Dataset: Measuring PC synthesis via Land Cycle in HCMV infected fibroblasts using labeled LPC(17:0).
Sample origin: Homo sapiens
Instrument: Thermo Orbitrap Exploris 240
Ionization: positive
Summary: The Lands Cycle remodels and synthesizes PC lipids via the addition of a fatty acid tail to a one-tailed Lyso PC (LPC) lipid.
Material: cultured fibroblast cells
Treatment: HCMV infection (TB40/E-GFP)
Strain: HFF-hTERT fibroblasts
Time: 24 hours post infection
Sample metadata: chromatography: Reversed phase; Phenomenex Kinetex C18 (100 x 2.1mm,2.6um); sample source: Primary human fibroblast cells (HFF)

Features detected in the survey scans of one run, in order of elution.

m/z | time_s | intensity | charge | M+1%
838.5403 | 342 | 8.4e4 | 2 | 107
321.2101 | 342 | 5.0e4 | - | -
342.3365 | 342 | 4.7e4 | - | -
407.2765 | 343 | 1.7e5 | - | -
486.4151 | 343 | 1.5e5 | 1 | 24
385.2949 | 343 | 1.5e5 | - | -
788.5147 | 343 | 1.3e5 | 2 | 105
728.5878 | 343 | 9.1e4 | - | -
331.3206 | 344 | 2.9e5 | 1 | 23
738.4888 | 344 | 1.9e5 | 2 | 81
743.5791 | 344 | 6.6e4 | - | -
411.3078 | 344 | 6.4e4 | - | -
724.5118 | 344 | 6.0e4 | - | -
688.4622 | 345 | 1.3e5 | 2 | 57
441.3549 | 345 | 9.2e4 | - | -
383.3309 | 345 | 7.4e4 | - | -
895.5743 | 345 | 7.2e4 | 2 | 69
502.4617 | 345 | 6.9e4 | - | -
419.3730 | 345 | 5.5e4 | - | -
423.3233 | 345 | 4.9e5 | 1 | 29
883.7178 | 345 | 3.6e5 | 1 | 52
394.3469 | 345 | 1.8e5 | 1 | 31
845.5482 | 345 | 1.4e5 | 2 | 112
684.5614 | 345 | 8.5e4 | - | -
813.5990 | 345 | 6.7e4 | - | -
795.5223 | 346 | 1.2e5 | 2 | 146
372.2566 | 346 | 5.0e4 | - | -
240.2686 | 347 | 2.7e5 | 1 | 21
336.3260 | 347 | 1.2e5 | - | -
480.4410 | 347 | 9.1e4 | - | -
902.5822 | 347 | 7.7e4 | 2 | 81
941.7600 | 348 | 1.4e5 | 1 | 79
852.5561 | 348 | 1.3e5 | 1 | 65
622.4439 | 348 | 5.9e4 | 1 | 46
674.5042 | 349 | 1.1e5 | 1 | 45
640.5356 | 349 | 7.7e4 | - | -
383.3157 | 349 | 6.8e4 | - | -
417.2741 | 350 | 1.5e5 | 1 | 28
910.0915 | 350 | 1.2e5 | - | -
684.1130 | 350 | 8.7e4 | - | -
